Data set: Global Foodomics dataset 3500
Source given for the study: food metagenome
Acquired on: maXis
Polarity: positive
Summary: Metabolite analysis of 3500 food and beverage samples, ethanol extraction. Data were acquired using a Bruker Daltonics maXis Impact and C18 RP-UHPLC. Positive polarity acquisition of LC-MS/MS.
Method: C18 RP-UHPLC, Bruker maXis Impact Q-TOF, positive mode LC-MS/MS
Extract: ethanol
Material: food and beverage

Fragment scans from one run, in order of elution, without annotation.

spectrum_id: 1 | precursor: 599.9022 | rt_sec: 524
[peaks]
(309.2878 1000); (310.2925 194); (133.0904 75); (89.0625 44); (177.1145 43); (393.2213 39); (144.0804 31); (305.1656 24)
(311.2910 22); (166.0926 19); (221.1415 19); (349.1948 18); (353.3171 17); (247.2468 16)
//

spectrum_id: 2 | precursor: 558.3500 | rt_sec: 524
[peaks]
(558.3498 1000); (309.2864 356); (310.2893 71); (133.0887 15); (555.3421 14); (555.8420 12); (265.2581 12); (391.2036 11)
(95.0884 11); (135.1191 10); (435.2303 10); (89.0618 10); (349.1889 9); (311.2931 9)
//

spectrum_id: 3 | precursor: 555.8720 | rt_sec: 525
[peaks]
(309.2859 1000); (310.2892 231); (133.0887 51); (89.0623 40); (265.2574 33); (95.0884 31); (99.0476 30); (135.1198 30)
(435.2290 26); (311.2914 25); (391.2037 25); (121.1030 23); (305.1633 23); (111.0471 21)
//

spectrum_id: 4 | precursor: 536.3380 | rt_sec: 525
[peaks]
(536.3364 1000); (309.2856 349); (310.2889 78); (533.3271 23); (133.0883 15); (89.0620 14); (533.8300 13); (265.2586 12)
(121.1028 11); (311.2883 11); (109.1030 11); (99.0475 11); (135.1212 11); (391.2034 10)
//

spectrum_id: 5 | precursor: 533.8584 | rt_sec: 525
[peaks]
(309.2855 1000); (310.2896 207); (133.0897 53); (265.2603 39); (135.1196 37); (99.0460 29); (121.1044 28); (95.0882 28)
(109.1021 26); (89.0623 24); (311.2929 22); (149.1364 21); (435.2293 20); (111.0462 19)
//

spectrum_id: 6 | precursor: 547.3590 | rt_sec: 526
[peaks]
(309.2856 1000); (310.2888 172); (133.0894 77); (514.3212 71); (135.1207 53); (393.2147 47); (522.8102 28); (121.1031 26)
(305.1612 26); (331.1793 25); (349.1843 25); (525.2974 25); (155.0750 23); (111.0463 22)
//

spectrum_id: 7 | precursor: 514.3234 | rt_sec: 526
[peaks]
(514.3227 1000); (309.2855 438); (310.2887 100); (511.3126 34); (511.8160 26); (95.0876 21); (89.0625 20); (135.1192 18)
(133.0879 18); (99.0464 15); (265.2572 15); (149.1371 14); (311.2903 14); (121.1039 13)
//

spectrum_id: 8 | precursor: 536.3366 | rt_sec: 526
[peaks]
(309.2859 1000); (536.3361 946); (310.2884 196); (133.0880 54); (135.1202 34); (89.0618 33); (265.2580 24); (311.2904 21)
(109.1033 21); (533.3269 18); (533.8265 18); (121.1055 18); (177.1130 16); (99.0456 15)
//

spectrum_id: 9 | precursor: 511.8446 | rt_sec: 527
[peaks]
(309.2856 1000); (310.2903 189); (133.0894 65); (265.2570 44); (89.0617 39); (109.1044 38); (477.2446 36); (149.1380 30)
(309.2290 28); (111.0478 26); (455.3408 26); (135.1194 25); (121.1045 25); (87.0488 23)
//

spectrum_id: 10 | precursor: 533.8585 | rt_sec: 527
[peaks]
(309.2860 1000); (310.2895 199); (133.0894 59); (311.2910 35); (89.0626 35); (349.1915 29); (95.0883 28); (265.2592 27)
(83.0873 23); (121.1054 23); (393.2179 22); (144.0814 19); (135.1170 19); (247.2490 17)
//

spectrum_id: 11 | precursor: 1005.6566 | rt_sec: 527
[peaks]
(1005.6562 1000); (309.2864 148); (310.2892 86); (311.2924 20); (1001.7073 16); (133.0882 16); (1002.7026 16); (177.1169 8)
(89.0622 6); (1003.7014 5); (155.0733 5)
//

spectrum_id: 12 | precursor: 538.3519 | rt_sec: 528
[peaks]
(538.3515 1000); (309.2853 430); (310.2887 117); (133.0886 28); (536.3348 25); (393.2173 20); (89.0618 18); (121.1037 17)
(349.1906 17); (95.0872 16); (535.3416 15); (311.2896 14); (135.1196 14); (536.8374 13)
//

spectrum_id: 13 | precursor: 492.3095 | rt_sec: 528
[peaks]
(492.3097 1000); (309.2854 811); (310.2889 278); (489.2978 127); (489.8065 78); (133.0874 61); (265.2594 59); (490.3081 42)
(135.1214 40); (207.0576 36); (238.1040 31); (174.0774 31); (95.0893 30); (247.2472 28)
//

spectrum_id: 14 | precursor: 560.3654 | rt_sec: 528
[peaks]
(560.3658 1000); (309.2865 695); (558.3480 664); (558.8506 400); (310.2876 168); (133.0896 68); (89.0617 33); (144.0797 31)
(311.2925 31); (557.3604 23); (135.1210 22); (109.1060 20); (177.1142 20); (111.1186 16)
//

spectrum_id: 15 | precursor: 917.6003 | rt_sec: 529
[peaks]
(917.6003 1000); (309.2855 63); (310.2894 48); (311.2921 12); (914.6511 6); (913.6494 5)
//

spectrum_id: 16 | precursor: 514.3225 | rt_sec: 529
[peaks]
(309.2861 1000); (310.2894 211); (133.0882 44); (311.2942 41); (514.3233 39); (89.0619 38); (135.1202 38); (121.1030 30)
(95.0888 26); (265.2576 25); (393.2174 22); (349.1929 21); (149.1367 20); (437.2439 19)
//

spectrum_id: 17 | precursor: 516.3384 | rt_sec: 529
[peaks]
(516.3379 1000); (309.2852 451); (310.2896 111); (514.3243 28); (133.0874 20); (393.2193 18); (95.0883 15); (513.3309 15)
(481.2729 15); (89.0622 14); (513.8303 14); (121.1036 14); (135.1208 14); (311.2935 13)
//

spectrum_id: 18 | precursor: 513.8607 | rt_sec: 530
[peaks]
(309.2859 1000); (310.2904 237); (133.0889 62); (177.1161 43); (89.0611 40); (121.1031 40); (265.2587 39); (349.1887 31)
(305.1642 27); (393.2134 27); (135.1195 25); (247.2478 24); (437.2417 24); (311.2950 24)
//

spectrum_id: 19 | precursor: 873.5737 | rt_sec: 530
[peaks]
(873.5731 1000); (309.2850 45); (310.2887 40); (311.2925 10)
//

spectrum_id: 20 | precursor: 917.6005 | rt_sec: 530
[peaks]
(917.6005 1000); (309.2856 612); (310.2887 150); (133.0884 69); (177.1151 49); (353.3116 24); (899.6504 23); (89.0631 18)
(291.2751 17); (311.2885 16); (441.3690 16); (900.6545 14); (335.2996 13); (221.1415 13)
//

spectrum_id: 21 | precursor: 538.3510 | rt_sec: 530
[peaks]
(536.3363 1000); (536.8362 639); (309.2851 238); (538.3503 168); (310.2858 69); (535.3503 47); (365.1128 35); (133.0881 20)
(89.0649 16); (123.1273 15)
//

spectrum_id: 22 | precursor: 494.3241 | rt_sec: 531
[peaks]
(494.3236 1000); (309.2867 256); (310.2882 93); (491.3178 32); (492.3139 24); (491.8151 24); (133.0892 17); (311.2941 17)
(177.1183 16); (196.0919 16); (95.0886 15); (240.1157 14); (437.2483 13); (121.1049 13)
//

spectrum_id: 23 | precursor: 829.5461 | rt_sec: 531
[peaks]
(829.5460 1000); (309.2848 29); (310.2883 23); (311.2913 5)
//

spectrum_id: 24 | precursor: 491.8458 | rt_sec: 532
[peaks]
(309.2856 1000); (310.2880 226); (481.2747 59); (265.2612 56); (121.1044 50); (196.0908 47); (133.0890 45); (174.0756 44)
//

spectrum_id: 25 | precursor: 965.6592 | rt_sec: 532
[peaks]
(965.6577 1000); (962.6297 156); (309.2854 135); (961.6254 109); (310.2893 106); (963.6320 66); (133.0879 23); (311.2916 16)
(829.5391 12); (89.0625 10); (830.5480 9); (177.1158 8); (199.1374 7); (354.3163 6)
//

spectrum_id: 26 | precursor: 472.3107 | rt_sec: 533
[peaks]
(472.3092 1000); (309.2866 618); (469.8044 406); (469.3003 281); (218.1051 132); (310.2850 110); (470.3009 106); (359.2325 73)
//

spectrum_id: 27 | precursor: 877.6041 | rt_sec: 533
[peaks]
(877.6036 1000); (309.2855 67); (310.2887 59); (311.2921 12); (133.0888 9); (873.6533 8); (874.6576 8); (874.5753 7)
//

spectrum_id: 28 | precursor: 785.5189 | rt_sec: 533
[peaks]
(785.5181 1000); (309.2848 59); (310.2895 26); (311.2928 9); (365.1173 9); (366.1180 5)
//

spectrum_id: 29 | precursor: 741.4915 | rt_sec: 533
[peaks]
(741.4910 1000); (309.2874 11); (310.2920 9); (184.0792 6)
//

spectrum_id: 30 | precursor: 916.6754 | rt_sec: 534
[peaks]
(309.2850 1000); (310.2876 276); (133.0880 107); (916.6710 75); (177.1159 54); (311.2917 40); (353.3146 28); (441.3643 22)
(913.6397 20); (89.0636 19); (335.3021 19); (365.1128 18); (900.6592 17); (899.6573 15)
//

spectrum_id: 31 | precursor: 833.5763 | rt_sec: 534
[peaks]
(833.5764 1000); (309.2852 62); (310.2890 58); (311.2912 14); (830.5505 9); (133.0886 7); (830.6238 6)
//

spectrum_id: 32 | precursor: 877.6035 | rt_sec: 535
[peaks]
(877.6038 1000); (874.5767 154); (309.2848 95); (873.5736 94); (310.2893 77); (875.5767 58); (311.2938 17); (133.0874 14)
(177.1177 8); (309.2328 5); (89.0620 5)
//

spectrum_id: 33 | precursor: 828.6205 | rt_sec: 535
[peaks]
(309.2852 1000); (310.2884 212); (828.6219 100); (133.0885 88); (177.1159 47); (811.5944 34); (89.0616 32); (353.3127 26)
(311.2905 25); (812.5978 16); (291.2751 16); (335.3019 15); (441.3646 13); (221.1427 12)
//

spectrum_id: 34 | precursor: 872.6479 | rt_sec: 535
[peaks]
(309.2853 1000); (310.2890 301); (133.0869 90); (872.6485 62); (311.2914 50); (177.1154 47); (353.3120 27); (89.0603 26)
(852.5942 22); (869.6234 22); (365.1130 19); (855.6214 18); (870.6293 17); (111.0464 14)
//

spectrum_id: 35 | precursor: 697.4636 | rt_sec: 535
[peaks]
(697.4639 1000); (365.1184 39); (184.0757 30); (309.2856 22)
//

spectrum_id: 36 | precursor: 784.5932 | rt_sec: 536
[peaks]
(309.2851 1000); (310.2878 223); (133.0885 79); (784.5938 60); (89.0620 30); (177.1150 29); (311.2927 29); (767.5674 25)
(353.3141 20); (335.3001 14); (291.2730 11)
//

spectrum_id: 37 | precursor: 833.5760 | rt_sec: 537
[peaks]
(830.5476 1000); (833.5757 631); (829.5416 407); (831.5488 317); (309.2861 69); (310.2910 44); (830.4154 21); (574.4589 17)
(831.4359 16); (290.1828 13); (199.1360 11); (308.1920 10)
//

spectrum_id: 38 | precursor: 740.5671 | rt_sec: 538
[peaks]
(309.2854 1000); (310.2890 227); (133.0887 70); (740.5643 49); (177.1161 31); (311.2912 26); (89.0628 24); (723.5428 20)
(353.3107 13)
//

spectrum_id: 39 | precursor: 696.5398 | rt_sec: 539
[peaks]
(309.2853 1000); (310.2881 244); (133.0889 52); (89.0614 28); (311.2905 21); (177.1151 20); (696.5383 18); (353.3167 17)
(679.5117 13); (395.2865 12); (693.4310 11)
//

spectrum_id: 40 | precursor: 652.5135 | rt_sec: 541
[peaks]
(309.2855 1000); (310.2866 233); (184.0778 89); (133.0908 60); (311.2943 40); (650.4191 25); (185.0823 23)
//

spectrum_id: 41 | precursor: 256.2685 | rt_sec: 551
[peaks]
(256.2681 1000); (238.2608 212); (84.0833 184); (83.0867 59); (69.0738 54); (70.0686 52); (126.1294 44); (81.0724 40)
(97.1014 36); (67.0572 35)
//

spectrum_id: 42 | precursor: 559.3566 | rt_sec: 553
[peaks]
(559.3563 1000); (311.3005 204); (312.3044 54); (309.2864 35)
//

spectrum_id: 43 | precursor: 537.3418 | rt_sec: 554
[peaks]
(537.3400 1000); (311.2992 201); (365.1148 70)
//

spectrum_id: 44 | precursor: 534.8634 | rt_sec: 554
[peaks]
(311.2961 1000); (365.1155 894); (312.3016 314); (366.1090 253)
//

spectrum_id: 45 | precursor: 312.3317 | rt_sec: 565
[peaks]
(312.3316 1000); (88.0780 181); (310.3149 31); (296.8164 22)
//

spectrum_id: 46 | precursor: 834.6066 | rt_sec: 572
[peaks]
(236.2411 1000); (492.4850 920); (264.2729 354); (493.4875 322); (474.4757 186); (237.2442 170); (254.2521 160); (816.5963 154)
(817.5983 104); (224.2418 98); (265.2781 74); (282.2852 68); (475.4756 63); (462.4739 61)
//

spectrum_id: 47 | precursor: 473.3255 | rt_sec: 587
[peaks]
(361.1986 1000); (305.1345 505); (362.2022 271); (417.2613 225); (249.0713 174); (306.1393 107); (418.2656 86); (363.2051 36)
(473.3258 31); (250.0726 20); (307.1400 11)
//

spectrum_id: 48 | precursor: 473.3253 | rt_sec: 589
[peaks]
(361.1978 1000); (305.1355 625); (417.2597 261); (362.1993 242); (249.0707 167); (306.1383 134); (418.2633 93); (250.0760 40)
(363.2031 32); (473.3226 29)
//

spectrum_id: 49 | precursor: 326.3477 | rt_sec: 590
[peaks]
(326.3474 1000); (284.3003 197); (233.9063 71); (74.0622 69); (285.3004 68); (235.8997 34)
//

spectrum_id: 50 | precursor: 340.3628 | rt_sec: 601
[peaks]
(340.3614 1000); (88.0782 156); (184.0766 99); (236.2408 47); (338.3485 34); (264.2730 27); (125.0020 16); (270.3150 16)
//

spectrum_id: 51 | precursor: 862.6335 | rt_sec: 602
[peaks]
(264.2726 1000); (520.5161 698); (521.5198 304); (265.2761 192); (282.2836 167); (502.5052 149); (844.6271 146); (252.2718 78)
(845.6286 63); (522.5249 56); (503.5084 56); (490.5078 53); (283.2830 29); (504.5222 27)
//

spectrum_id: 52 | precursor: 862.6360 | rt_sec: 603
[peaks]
(264.2718 1000); (520.5168 832); (521.5193 312); (265.2752 235); (282.2824 182); (844.6251 168); (502.5068 140); (252.2730 120)
(503.5084 75); (845.6281 75); (522.5231 58); (365.1123 51); (697.5237 46); (253.2771 41)
//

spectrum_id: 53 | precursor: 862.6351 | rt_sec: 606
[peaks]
(264.2723 1000); (520.5165 692); (521.5192 265); (265.2756 186); (282.2828 157); (502.5044 139); (844.6243 130); (252.2724 88)
(845.6281 69); (522.5214 58); (503.5095 57); (490.5062 49); (236.2409 42); (283.2863 31)
//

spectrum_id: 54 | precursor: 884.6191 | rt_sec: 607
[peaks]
(884.6189 1000); (365.1098 18); (264.2701 9)
//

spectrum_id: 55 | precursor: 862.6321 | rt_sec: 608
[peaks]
(264.2719 1000); (520.5169 709); (521.5195 292); (265.2769 208); (282.2815 165); (502.5046 152); (844.6292 124); (845.6271 109)
(252.2706 107); (365.1113 70); (522.5240 59); (504.5182 53); (264.2274 49); (490.5057 38)
//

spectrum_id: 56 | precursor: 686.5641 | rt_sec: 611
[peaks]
(250.2564 1000); (251.2609 248); (506.5007 137); (268.2674 112); (264.2713 96); (238.2567 90); (668.5572 89); (184.0739 75)
(684.4762 68); (488.4872 65); (507.5001 63); (669.5529 53); (684.9816 43); (252.2681 41)
//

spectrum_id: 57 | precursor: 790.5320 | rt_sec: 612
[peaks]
(491.3787 1000); (492.3822 421); (493.3971 399); (184.0753 356); (507.3754 241); (614.3854 217); (378.2791 190); (109.1031 168)
(533.4340 165); (494.4006 164); (352.1560 156); (649.5157 156); (462.3760 142); (263.2383 134)
//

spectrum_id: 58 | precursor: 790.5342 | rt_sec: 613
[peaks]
(491.3798 1000); (493.3947 618); (492.3847 334); (184.0750 304); (533.4269 225); (507.3736 220); (504.4203 206); (463.3815 172)
(494.4013 165); (649.5128 158); (378.2787 138); (391.2899 138); (449.3707 135); (462.3750 121)
//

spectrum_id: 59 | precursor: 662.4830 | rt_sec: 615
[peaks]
(521.4628 1000); (522.4652 349); (184.0766 204); (183.1773 73); (523.4699 53); (265.2543 51); (226.2204 33); (109.1062 32)
(149.1340 24); (135.1212 21); (622.0316 20); (184.1801 19); (365.1096 19); (266.2599 18)
//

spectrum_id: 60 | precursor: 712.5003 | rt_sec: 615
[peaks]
(571.4781 1000); (572.4807 523); (285.2461 300); (573.4850 86); (286.2499 84); (365.1059 72); (361.2826 63); (264.2744 60)
(119.0891 58); (211.2044 58); (184.0750 50); (518.5002 44); (339.2625 43); (203.1836 41)
//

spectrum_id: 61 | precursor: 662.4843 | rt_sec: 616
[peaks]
(521.4633 1000); (522.4653 407); (184.0752 238); (183.1764 119); (226.2198 60); (523.4712 56); (339.2935 52); (265.2549 43)
(109.1045 38); (121.1036 34); (365.1107 32); (308.2961 29); (137.1295 21); (659.4568 18)
//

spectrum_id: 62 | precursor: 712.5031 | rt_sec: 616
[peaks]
(571.4820 1000); (572.4807 478); (285.2460 327); (264.2747 304); (518.4978 167); (330.2791 106); (203.1829 102); (536.5106 101)
(573.4824 100); (252.2685 88); (236.2401 79); (119.0880 73); (519.5043 72); (265.2781 71)
//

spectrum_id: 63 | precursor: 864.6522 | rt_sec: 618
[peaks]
(522.5315 1000); (540.5412 804); (523.5341 351); (541.5465 334); (284.2977 190); (302.3092 114); (256.2664 84); (266.2881 68)
(504.5215 64); (542.5494 58); (524.5359 54); (285.3018 49); (365.1105 39); (200.2050 24)
//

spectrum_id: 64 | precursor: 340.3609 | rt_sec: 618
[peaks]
(340.3621 1000); (184.0761 125); (264.2745 43)
//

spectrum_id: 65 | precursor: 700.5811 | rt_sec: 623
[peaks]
(264.2722 1000); (184.0755 310); (265.2753 191); (520.5157 150); (282.2825 139); (682.5698 95); (252.2714 86); (521.5171 83)
(502.5054 68); (365.1118 66); (683.5716 45); (283.2870 30); (503.5088 30); (504.5239 27)
//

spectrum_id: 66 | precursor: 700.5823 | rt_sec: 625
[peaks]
(264.2719 1000); (184.0752 677); (265.2751 254); (520.5144 227); (282.2810 144); (365.1089 139); (252.2727 108); (682.5751 104)
(521.5198 82); (502.5019 72); (683.5674 52); (283.2896 47); (256.2661 44); (185.0785 39)
//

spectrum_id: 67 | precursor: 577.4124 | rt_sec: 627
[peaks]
(577.4129 1000); (195.1039 187); (383.3210 142); (489.3608 136); (321.1723 127); (467.3783 94); (299.1874 78); (282.2801 68)
(405.3135 52)
//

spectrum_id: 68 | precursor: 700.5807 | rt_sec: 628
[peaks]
(264.2719 1000); (265.2751 192); (520.5154 160); (282.2826 154); (252.2717 104); (682.5699 78); (521.5181 66); (502.5038 62)
(184.0749 41); (683.5730 41); (283.2863 37); (503.5085 30); (236.2399 25); (490.5041 23)
//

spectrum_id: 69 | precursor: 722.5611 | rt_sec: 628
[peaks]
(722.5626 1000); (184.0755 25); (365.1115 7); (335.2705 5); (720.4962 5); (542.4958 5)
//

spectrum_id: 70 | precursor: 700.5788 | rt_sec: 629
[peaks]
(264.2715 1000); (184.0762 271); (265.2752 238); (282.2825 193); (520.5148 150); (252.2716 128); (365.1103 68); (682.5693 61)
(502.5029 57); (521.5165 45); (283.2849 45); (683.5742 41); (256.2693 33); (504.5208 29)
//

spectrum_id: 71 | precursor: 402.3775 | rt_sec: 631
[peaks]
(402.3774 1000); (150.0927 760); (132.0818 147); (151.0962 77); (133.0870 46); (115.9634 25)
//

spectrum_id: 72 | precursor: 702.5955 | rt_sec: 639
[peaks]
(522.5305 1000); (523.5342 493); (284.2971 426); (184.0754 391); (365.1124 387); (540.5368 366); (256.2680 207); (302.3084 183)
(541.5485 182); (266.2877 135); (285.3004 86); (524.5328 68); (504.5179 62); (203.0531 59)
//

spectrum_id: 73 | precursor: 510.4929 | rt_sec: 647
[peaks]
(236.2394 1000); (264.2717 363); (237.2436 257); (254.2495 171); (224.2421 138); (265.2761 67); (282.2849 65); (252.2726 55)
(255.2613 29); (492.5598 27); (474.4740 25); (508.3346 25); (492.4818 20); (283.2836 20)
//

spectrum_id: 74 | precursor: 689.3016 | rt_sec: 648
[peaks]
(521.3855 1000); (522.3900 417); (547.4803 292); (548.4796 131); (383.3192 75); (271.1920 66); (321.2051 64); (523.3954 52)
(521.3211 47); (299.2221 46); (405.3033 44); (687.4868 37); (355.2881 34); (686.4681 31)
//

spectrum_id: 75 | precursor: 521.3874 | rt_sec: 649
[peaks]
(521.3851 1000); (299.2251 216); (411.3509 201); (383.3226 133); (190.9040 83); (155.1443 83); (271.1928 80); (321.2098 74)
(412.3569 67); (327.2556 64); (384.3280 64); (433.3322 61); (349.2379 59); (183.1769 54)
//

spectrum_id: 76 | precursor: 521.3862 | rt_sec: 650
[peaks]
(521.3867 1000); (411.3529 233); (271.1931 163); (433.3277 91); (355.2873 83); (293.1771 73); (127.1139 57); (211.2082 52)
(299.2185 48); (327.2585 48); (155.1455 41); (377.2686 38); (434.3332 36); (321.2070 32)
//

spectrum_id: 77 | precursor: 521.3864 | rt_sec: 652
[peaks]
(521.3873 1000); (243.1609 246); (411.3510 175); (383.3197 172); (265.1425 108); (433.3348 76); (412.3540 70); (239.2406 52)
(99.0805 43); (405.3007 42); (123.1184 34); (244.1647 34); (434.3385 31); (384.3197 28)
//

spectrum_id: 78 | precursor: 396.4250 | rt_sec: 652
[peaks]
(396.4244 1000); (284.2985 103); (144.1395 69); (172.1715 52); (285.2990 17)
//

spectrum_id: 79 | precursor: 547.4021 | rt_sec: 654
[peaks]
(547.4026 1000); (437.3673 149); (243.1620 91); (409.3337 73); (459.3499 72); (265.1408 50); (431.3236 49); (410.3410 42)
(460.3564 26); (244.1621 25); (545.4058 25); (438.3693 25); (545.3674 22); (327.2631 15)
//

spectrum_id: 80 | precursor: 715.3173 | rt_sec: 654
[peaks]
(547.4037 1000); (548.4045 384); (573.4924 141); (549.4101 60); (243.1629 57); (574.4974 57); (437.3698 53); (459.3531 49)
(713.5144 30); (409.3327 22); (265.1369 21); (438.3761 20); (575.5026 19); (410.3297 17)
//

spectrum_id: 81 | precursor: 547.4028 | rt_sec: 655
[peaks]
(547.4020 1000); (243.1607 183); (437.3699 177); (265.1438 96); (409.3389 86); (459.3454 76); (438.3740 54); (265.2584 43)
(297.2097 41); (135.1185 38); (319.1947 34); (545.4091 32); (431.3184 31); (410.3439 25)
//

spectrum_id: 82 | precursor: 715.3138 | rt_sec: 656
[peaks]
(547.4026 1000); (548.4046 405); (573.4916 258); (574.4952 100); (437.3690 90); (712.1464 83); (549.4055 62); (712.4925 61)
(409.3344 54); (573.4119 36); (712.8136 35); (575.5068 32); (297.2056 32); (243.1584 30)
//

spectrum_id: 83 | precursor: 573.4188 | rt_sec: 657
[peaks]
(573.4180 1000); (271.1946 143); (463.3851 140); (293.1763 90); (127.1109 84); (407.3199 81); (485.3645 63); (429.3069 54)
(272.1956 50); (464.3886 50); (457.3424 32); (81.0697 31)
//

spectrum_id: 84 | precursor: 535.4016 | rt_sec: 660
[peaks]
(365.1091 1000); (535.4001 503); (203.0580 200); (381.8079 158); (366.1158 145); (282.2805 129); (426.8025 121); (533.4233 111)
(336.8053 81); (471.8019 63); (408.7901 60); (369.3064 56); (299.3142 55); (354.8208 52)
//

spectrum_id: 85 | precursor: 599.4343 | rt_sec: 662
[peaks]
(599.4332 1000); (299.2250 152); (489.4015 90); (405.2996 80); (300.2317 52); (511.3781 51); (321.2028 47); (297.2156 44)
(490.4033 44); (427.2884 43); (365.1064 34); (155.1447 33); (319.1882 32); (313.2784 28)
//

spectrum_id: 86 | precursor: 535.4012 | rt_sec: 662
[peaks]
(535.4034 1000); (365.1100 342); (425.3769 123); (397.3366 116); (447.3470 87); (282.2811 84); (533.4318 75); (271.1898 65)
(533.3788 65); (203.0534 61); (381.8031 59); (366.1136 45)
//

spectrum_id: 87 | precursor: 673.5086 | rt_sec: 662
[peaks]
(673.5052 1000); (671.4927 912); (583.4357 128); (317.2116 100); (445.2976 92); (443.2789 82); (355.2940 73); (319.2245 67)
(184.0754 48); (585.4565 48); (356.2867 42); (670.4890 42); (444.2911 39); (318.2161 35)
//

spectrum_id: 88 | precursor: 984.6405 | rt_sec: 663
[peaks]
(984.6342 1000); (309.2812 212); (307.2687 172); (133.0877 59); (310.2859 58); (982.6556 36); (982.1580 30); (308.2742 25)
(983.1197 20); (265.2550 19)
//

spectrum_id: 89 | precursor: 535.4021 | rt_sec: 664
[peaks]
(535.4020 1000); (365.1103 684); (425.3696 233); (203.0485 129); (447.3502 100); (271.1941 83); (366.1121 82); (127.1121 77)
(282.2840 77); (489.8195 71); (426.3718 66); (257.1827 65); (471.8041 65); (279.1536 62)
//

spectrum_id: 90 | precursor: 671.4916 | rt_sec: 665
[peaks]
(671.4937 1000); (317.2118 165); (583.4418 127); (668.4532 101); (355.2858 74); (669.4532 67); (669.1188 56); (668.7903 52)
(443.2736 47); (584.4452 46); (319.2202 45); (585.4554 44); (337.2756 42); (365.1095 39)
//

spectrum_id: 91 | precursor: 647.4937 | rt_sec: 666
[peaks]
(647.4921 1000); (645.4768 448); (293.2133 103); (355.2899 94); (475.3454 91); (321.2474 89); (263.1622 71); (327.2567 71)
(533.4290 56); (531.4055 54); (365.1075 53); (409.3285 48); (503.3719 48); (99.0843 42)
//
